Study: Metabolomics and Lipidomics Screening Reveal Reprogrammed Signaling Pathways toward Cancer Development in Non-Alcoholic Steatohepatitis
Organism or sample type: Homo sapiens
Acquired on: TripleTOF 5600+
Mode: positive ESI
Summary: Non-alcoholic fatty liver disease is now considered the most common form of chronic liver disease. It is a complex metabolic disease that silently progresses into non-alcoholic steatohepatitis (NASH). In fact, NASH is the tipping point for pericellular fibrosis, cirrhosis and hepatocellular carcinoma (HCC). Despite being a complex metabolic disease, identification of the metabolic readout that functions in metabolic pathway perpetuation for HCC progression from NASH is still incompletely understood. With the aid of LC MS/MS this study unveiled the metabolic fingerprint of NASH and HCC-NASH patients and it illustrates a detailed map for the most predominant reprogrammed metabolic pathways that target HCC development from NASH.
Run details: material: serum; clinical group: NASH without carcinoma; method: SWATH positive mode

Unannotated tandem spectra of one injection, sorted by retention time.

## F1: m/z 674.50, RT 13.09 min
mz[299.1423]=81;
mz[315.1001]=53;
mz[333.1428]=35;
mz[429.0942]=53;
mz[429.1719]=87;
mz[511.1979]=65;
mz[529.2083]=74;
mz[530.2076]=53;
mz[630.2182]=38;
mz[647.2418]=63;
mz[648.2332]=33;
mz[651.3198]=53;
mz[653.3864]=83;
mz[654.4000]=44;
mz[657.2369]=34;
mz[658.2504]=34;
mz[658.3936]=49;
mz[664.3113]=62;
mz[665.2505]=100;
mz[667.3602]=36;
mz[668.3721]=35;
mz[669.1912]=57

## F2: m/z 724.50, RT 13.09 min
mz[120.0798]=23;
mz[130.0609]=14;
mz[159.0903]=15;
mz[311.0175]=21;
mz[399.1575]=15;
mz[515.1089]=41;
mz[517.1179]=17;
mz[669.1890]=14;
mz[701.2134]=16;
mz[703.2019]=19;
mz[703.3251]=15;
mz[704.2656]=14;
mz[705.2462]=16;
mz[711.3369]=20;
mz[712.1562]=17;
mz[713.3448]=27;
mz[715.3174]=13;
mz[718.4509]=17;
mz[719.2196]=96;
mz[720.2424]=35;
mz[721.2101]=100;
mz[722.2115]=32

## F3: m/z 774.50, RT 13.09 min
mz[70.0639]=34;
mz[86.0953]=69;
mz[120.0789]=100;
mz[129.1009]=73;
mz[159.0891]=79;
mz[648.3328]=52;
mz[684.3656]=46;
mz[750.1942]=34;
mz[754.4192]=51;
mz[756.3851]=37;
mz[758.2302]=47;
mz[758.5500]=42;
mz[759.1946]=58;
mz[760.2148]=42;
mz[762.4844]=34;
mz[762.9084]=64;
mz[765.3889]=40;
mz[767.3405]=33;
mz[769.3446]=37;
mz[769.4763]=38;
mz[770.3652]=34;
mz[772.4287]=44

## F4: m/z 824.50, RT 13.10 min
mz[70.0645]=44;
mz[86.0955]=70;
mz[120.0798]=100;
mz[129.1004]=69;
mz[159.0902]=78;
mz[217.0803]=42;
mz[762.8967]=50;
mz[763.4037]=57;
mz[783.4142]=46;
mz[805.2992]=41;
mz[807.3646]=44;
mz[808.0544]=54;
mz[808.3927]=40;
mz[809.8195]=40;
mz[810.7385]=39;
mz[811.4459]=58;
mz[813.3985]=40;
mz[813.9594]=41;
mz[814.9720]=47;
mz[815.4810]=43;
mz[819.4634]=39;
mz[820.5134]=40

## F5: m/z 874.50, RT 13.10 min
mz[86.0952]=75;
mz[120.0791]=100;
mz[129.1009]=83;
mz[159.0916]=97;
mz[366.1418]=54;
mz[854.2807]=53;
mz[854.4314]=67;
mz[855.5319]=76;
mz[856.2675]=47;
mz[856.6973]=83;
mz[856.8254]=62;
mz[856.9875]=44;
mz[857.4368]=48;
mz[857.5364]=44;
mz[857.9500]=48;
mz[858.1694]=66;
mz[858.7600]=48;
mz[859.4562]=74;
mz[860.4994]=53;
mz[863.7526]=61;
mz[866.0072]=50;
mz[871.4592]=46

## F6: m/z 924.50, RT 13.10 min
mz[120.0811]=50;
mz[129.1021]=35;
mz[204.0865]=34;
mz[366.1450]=42;
mz[657.2366]=55;
mz[909.2841]=36;
mz[910.7822]=100;
mz[911.4509]=51;
mz[911.9563]=36;
mz[912.0814]=65;
mz[912.1854]=34;
mz[912.5591]=37;
mz[912.7673]=34;
mz[913.1971]=40;
mz[913.4123]=89;
mz[913.7955]=36;
mz[914.6098]=40;
mz[914.8289]=37;
mz[915.2858]=40;
mz[915.5162]=44;
mz[915.9347]=40;
mz[917.4906]=52

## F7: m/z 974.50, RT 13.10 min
mz[120.0819]=48;
mz[204.0879]=70;
mz[366.1409]=100;
mz[657.2357]=95;
mz[957.0377]=48;
mz[967.5604]=64;
mz[970.2388]=48;
mz[970.5522]=82;
mz[970.7596]=76;
mz[971.2513]=80;
mz[971.9299]=87;
mz[972.1010]=91;
mz[972.2776]=62;
mz[972.5573]=69;
mz[972.8036]=52

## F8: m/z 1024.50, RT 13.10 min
mz[204.0849]=31;
mz[366.1415]=46;
mz[657.2335]=53;
mz[1005.1127]=32;
mz[1006.5753]=42;
mz[1006.7266]=35;
mz[1008.1284]=100;
mz[1008.3771]=32;
mz[1008.5430]=33;
mz[1008.9334]=35;
mz[1009.2922]=30;
mz[1009.4634]=60;
mz[1009.6564]=87;
mz[1009.8389]=38;
mz[1010.6151]=47;
mz[1010.9495]=35;
mz[1011.0999]=80;
mz[1011.3154]=29;
mz[1011.9769]=46;
mz[1012.5521]=33;
mz[1014.0115]=62;
mz[1015.5363]=61

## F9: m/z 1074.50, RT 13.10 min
mz[204.0867]=64;
mz[366.1363]=75;
mz[657.2305]=87;
mz[1050.8590]=49;
mz[1051.0240]=71;
mz[1051.5288]=100;
mz[1052.2783]=53;
mz[1052.4413]=51;
mz[1053.0560]=63;
mz[1053.5992]=53;
mz[1054.0459]=58;
mz[1054.4039]=75;
mz[1054.6064]=57;
mz[1056.0387]=54;
mz[1063.0653]=57;
mz[1067.5273]=49

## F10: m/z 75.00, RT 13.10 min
mz[50.0182]=5;
mz[53.0014]=17;
mz[53.0373]=8;
mz[54.0068]=4;
mz[56.0494]=4;
mz[58.8652]=5;
mz[59.0485]=100;
mz[60.0507]=8;
mz[60.0794]=3;
mz[61.0339]=24;
mz[64.9598]=5;
mz[65.0364]=6;
mz[69.0450]=13;
mz[70.0639]=6;
mz[72.0808]=5

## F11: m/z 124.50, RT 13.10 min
mz[55.0548]=8;
mz[57.0702]=6;
mz[58.0664]=25;
mz[59.0502]=49;
mz[59.0735]=10;
mz[65.0392]=11;
mz[72.0794]=15;
mz[73.0671]=19;
mz[77.0405]=8;
mz[91.0553]=11;
mz[92.0526]=7;
mz[100.0765]=7;
mz[103.0575]=6;
mz[109.0114]=9;
mz[114.0928]=15;
mz[116.0691]=8;
mz[118.0873]=100;
mz[119.0907]=6;
mz[120.0844]=8;
mz[121.0303]=21;
mz[122.0377]=7;
mz[122.0976]=7

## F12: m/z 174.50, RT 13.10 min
mz[55.0539]=23;
mz[69.0691]=23;
mz[73.0658]=35;
mz[77.0361]=28;
mz[84.9582]=33;
mz[91.0550]=22;
mz[99.0421]=39;
mz[105.0340]=23;
mz[115.0519]=27;
mz[127.0387]=43;
mz[133.0608]=35;
mz[135.0399]=32;
mz[135.0980]=26;
mz[142.9993]=23;
mz[145.0652]=22;
mz[149.0225]=100;
mz[150.0344]=40;
mz[162.1102]=44;
mz[163.0408]=35;
mz[170.0923]=24;
mz[171.1017]=29;
mz[172.1389]=28

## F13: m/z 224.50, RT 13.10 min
mz[87.0417]=27;
mz[95.0852]=36;
mz[99.0455]=29;
mz[105.0322]=26;
mz[109.1004]=24;
mz[111.1174]=36;
mz[127.0374]=34;
mz[129.0654]=22;
mz[140.9973]=25;
mz[149.0235]=100;
mz[159.0670]=45;
mz[163.0757]=48;
mz[165.0511]=30;
mz[175.1494]=40;
mz[177.0540]=24;
mz[181.0862]=26;
mz[193.1604]=29;
mz[205.1574]=89;
mz[206.1586]=25;
mz[217.1058]=23;
mz[219.1732]=22;
mz[221.0732]=40

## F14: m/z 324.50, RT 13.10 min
mz[85.0284]=38;
mz[112.8940]=7;
mz[114.8925]=5;
mz[135.1175]=8;
mz[144.1024]=5;
mz[187.1394]=5;
mz[197.9261]=7;
mz[201.0508]=8;
mz[228.2324]=6;
mz[251.1246]=5;
mz[257.1750]=15;
mz[273.1916]=7;
mz[281.2162]=5;
mz[283.1526]=6;
mz[301.1367]=8;
mz[314.1508]=9;
mz[315.1436]=7;
mz[316.2489]=100;
mz[317.2542]=24;
mz[318.2715]=11;
mz[320.2925]=19;
mz[321.2253]=5

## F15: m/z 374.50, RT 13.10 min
mz[149.0215]=100;
mz[199.9256]=22;
mz[266.9957]=26;
mz[335.1862]=21;
mz[337.2648]=30;
mz[351.1549]=36;
mz[353.2501]=28;
mz[354.2570]=29;
mz[355.0659]=51;
mz[355.2516]=38;
mz[355.2845]=19;
mz[356.0682]=20;
mz[357.0670]=20;
mz[361.1737]=25;
mz[364.1808]=20;
mz[365.1806]=25;
mz[366.2151]=24;
mz[367.1826]=50;
mz[370.2336]=33;
mz[371.1033]=29;
mz[371.2105]=22;
mz[371.3034]=20

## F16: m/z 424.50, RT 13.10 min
mz[112.8953]=59;
mz[147.0662]=39;
mz[207.0323]=58;
mz[221.0840]=88;
mz[295.1089]=82;
mz[296.1019]=45;
mz[341.0121]=69;
mz[341.2517]=42;
mz[403.2169]=41;
mz[407.1641]=53;
mz[409.1683]=42;
mz[410.1696]=76;
mz[411.1934]=69;
mz[412.2906]=90;
mz[413.2547]=56;
mz[414.1635]=63;
mz[414.3007]=100;
mz[415.2977]=79;
mz[417.2497]=65;
mz[421.2647]=40;
mz[422.1396]=37;
mz[422.2724]=68

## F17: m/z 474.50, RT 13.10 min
mz[147.0636]=23;
mz[207.0308]=23;
mz[221.0822]=39;
mz[295.1010]=25;
mz[341.0166]=66;
mz[342.0169]=33;
mz[369.1218]=27;
mz[429.0901]=54;
mz[430.0819]=22;
mz[431.0885]=21;
mz[445.1183]=62;
mz[446.1198]=37;
mz[447.1184]=38;
mz[453.2247]=31;
mz[454.2986]=34;
mz[455.2882]=32;
mz[459.1756]=20;
mz[462.1574]=25;
mz[464.2830]=100;
mz[465.2785]=28;
mz[467.2086]=20;
mz[471.1925]=21

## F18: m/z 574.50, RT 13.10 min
mz[285.1242]=50;
mz[287.1362]=19;
mz[299.1364]=53;
mz[300.1407]=15;
mz[355.2595]=24;
mz[373.2747]=39;
mz[490.2138]=13;
mz[550.2882]=20;
mz[551.2994]=33;
mz[552.3028]=18;
mz[553.2713]=25;
mz[557.2836]=21;
mz[560.2308]=16;
mz[563.2424]=13;
mz[565.3253]=13;
mz[566.2388]=11;
mz[567.2896]=17;
mz[568.2413]=100;
mz[569.2484]=44;
mz[569.3025]=10;
mz[570.2451]=14;
mz[572.2787]=13

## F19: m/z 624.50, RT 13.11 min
mz[221.0836]=24;
mz[299.1354]=21;
mz[345.1432]=49;
mz[355.0702]=64;
mz[414.2953]=48;
mz[432.3103]=39;
mz[450.3267]=26;
mz[603.2739]=22;
mz[605.2759]=92;
mz[606.2845]=21;
mz[607.2703]=36;
mz[608.3496]=25;
mz[609.3456]=22;
mz[610.1819]=100;
mz[611.1715]=70;
mz[612.1856]=49;
mz[613.1863]=29;
mz[615.2858]=25;
mz[615.4279]=28;
mz[617.2548]=32;
mz[617.4492]=21;
mz[619.4872]=26

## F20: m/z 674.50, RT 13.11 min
mz[299.1394]=38;
mz[315.0998]=31;
mz[333.1436]=32;
mz[429.0853]=31;
mz[429.1650]=100;
mz[511.1973]=47;
mz[529.2082]=55;
mz[547.2217]=39;
mz[587.2103]=38;
mz[629.2238]=52;
mz[647.2364]=62;
mz[651.2829]=46;
mz[653.3933]=48;
mz[657.2307]=50;
mz[657.3340]=32;
mz[658.4214]=31;
mz[663.2924]=31;
mz[664.2938]=43;
mz[665.2528]=54;
mz[665.3175]=29;
mz[666.2456]=46;
mz[669.1979]=47

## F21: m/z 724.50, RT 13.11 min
mz[120.0793]=18;
mz[129.1022]=19;
mz[159.0900]=17;
mz[311.0160]=21;
mz[515.1108]=37;
mz[517.1105]=17;
mz[684.3545]=15;
mz[701.2102]=31;
mz[701.3439]=15;
mz[703.2149]=28;
mz[703.4064]=14;
mz[705.2106]=14;
mz[709.3816]=14;
mz[710.1773]=17;
mz[710.3389]=19;
mz[711.3871]=22;
mz[712.3893]=21;
mz[715.3535]=14;
mz[719.2220]=62;
mz[720.2280]=42;
mz[721.2104]=100;
mz[722.2150]=33

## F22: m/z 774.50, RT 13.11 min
mz[70.0643]=44;
mz[86.0958]=49;
mz[120.0787]=100;
mz[129.0997]=69;
mz[130.0591]=31;
mz[159.0909]=67;
mz[217.0767]=35;
mz[695.3574]=35;
mz[730.9017]=31;
mz[752.4131]=38;
mz[755.3924]=33;
mz[758.2211]=35;
mz[759.3976]=31;
mz[760.2072]=35;
mz[762.8962]=34;
mz[763.2323]=34;
mz[763.4023]=70;
mz[763.8020]=33;
mz[763.9003]=39;
mz[764.4538]=34;
mz[767.4716]=36;
mz[768.3899]=40

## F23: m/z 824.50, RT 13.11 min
mz[70.0645]=37;
mz[86.0951]=57;
mz[120.0792]=100;
mz[129.1002]=64;
mz[130.0609]=31;
mz[159.0905]=90;
mz[704.3859]=35;
mz[763.4112]=33;
mz[783.4216]=44;
mz[807.4076]=32;
mz[808.0899]=28;
mz[809.1494]=38;
mz[809.9042]=45;
mz[810.1487]=52;
mz[812.4186]=34;
mz[813.4208]=31;
mz[814.1262]=31;
mz[814.5767]=30;
mz[818.3020]=29;
mz[821.4222]=29;
mz[822.9155]=28

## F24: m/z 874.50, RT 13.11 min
mz[86.0956]=60;
mz[120.0798]=100;
mz[129.1001]=80;
mz[159.0907]=74;
mz[204.0852]=56;
mz[657.2292]=56;
mz[762.9009]=49;
mz[763.4080]=50;
mz[855.4807]=50;
mz[855.6180]=50;
mz[856.9382]=63;
mz[858.0803]=58;
mz[858.8269]=62;
mz[859.1852]=49;
mz[859.4199]=64;
mz[860.4113]=54;
mz[860.5971]=66;
mz[861.4515]=52;
mz[861.6626]=49;
mz[863.9804]=50;
mz[864.2361]=53;
mz[864.4902]=50

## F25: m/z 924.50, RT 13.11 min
mz[120.0804]=44;
mz[159.0917]=33;
mz[204.0881]=32;
mz[366.1406]=42;
mz[908.2615]=34;
mz[909.5041]=37;
mz[909.7745]=32;
mz[910.2120]=36;
mz[910.5010]=32;
mz[910.7675]=72;
mz[911.5343]=41;
mz[912.0443]=100;
mz[913.3313]=54;
mz[913.4487]=41;
mz[914.3884]=31;
mz[914.5022]=38;
mz[915.4456]=40;
mz[915.9594]=40;
mz[916.7032]=37;
mz[917.1407]=32;
mz[917.9538]=40;
mz[918.6904]=51

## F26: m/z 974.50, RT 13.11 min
mz[120.0822]=33;
mz[204.0885]=47;
mz[274.0954]=33;
mz[366.1427]=59;
mz[657.2390]=66;
mz[951.5009]=36;
mz[955.5743]=37;
mz[959.4767]=34;
mz[967.9818]=42;
mz[970.4218]=49;
mz[971.4797]=40;
mz[971.9222]=35;
mz[972.0355]=100;
mz[972.2141]=38;
mz[972.5150]=35

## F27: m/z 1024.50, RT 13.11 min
mz[204.0855]=35;
mz[366.1374]=51;
mz[657.2346]=43;
mz[1005.5284]=34;
mz[1006.6812]=38;
mz[1006.8027]=53;
mz[1007.5115]=69;
mz[1008.1889]=48;
mz[1008.3320]=60;
mz[1008.9869]=55;
mz[1009.3178]=54;
mz[1009.6269]=100;
mz[1009.8146]=49;
mz[1010.4299]=44;
mz[1010.8810]=37;
mz[1011.0242]=56;
mz[1011.9424]=45;
mz[1012.4976]=70;
mz[1012.6873]=43;
mz[1013.3876]=48;
mz[1015.5208]=33;
mz[1016.9873]=37

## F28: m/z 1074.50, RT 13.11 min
mz[366.1396]=92;
mz[657.2313]=87;
mz[1050.7631]=46;
mz[1050.9650]=80;
mz[1051.2037]=55;
mz[1051.4980]=100;
mz[1051.7269]=51;
mz[1052.0153]=45;
mz[1052.4132]=49;
mz[1052.8099]=59;
mz[1053.1454]=46;
mz[1053.8767]=43;
mz[1055.5237]=54;
mz[1055.9285]=45;
mz[1058.1462]=47;
mz[1060.5514]=45;
mz[1065.3882]=64

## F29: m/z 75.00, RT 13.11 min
mz[51.0282]=5;
mz[53.0025]=12;
mz[53.0406]=8;
mz[55.0515]=8;
mz[56.0496]=3;
mz[59.0491]=100;
mz[60.0512]=7;
mz[60.0814]=2;
mz[61.0341]=22;
mz[69.0433]=12;
mz[70.0450]=4;
mz[72.0444]=4;
mz[72.0801]=7;
mz[73.0630]=2

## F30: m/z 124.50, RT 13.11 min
mz[55.0551]=15;
mz[57.0738]=11;
mz[58.0667]=41;
mz[59.0502]=60;
mz[59.0716]=20;
mz[61.0241]=14;
mz[65.0396]=26;
mz[70.0663]=9;
mz[72.0819]=11;
mz[73.0652]=36;
mz[77.0394]=19;
mz[79.0542]=10;
mz[86.0614]=15;
mz[89.0569]=14;
mz[108.0813]=10;
mz[109.0115]=16;
mz[117.0646]=9;
mz[118.0875]=100;
mz[119.0885]=9;
mz[121.0308]=23;
mz[121.0896]=11;
mz[122.0960]=12
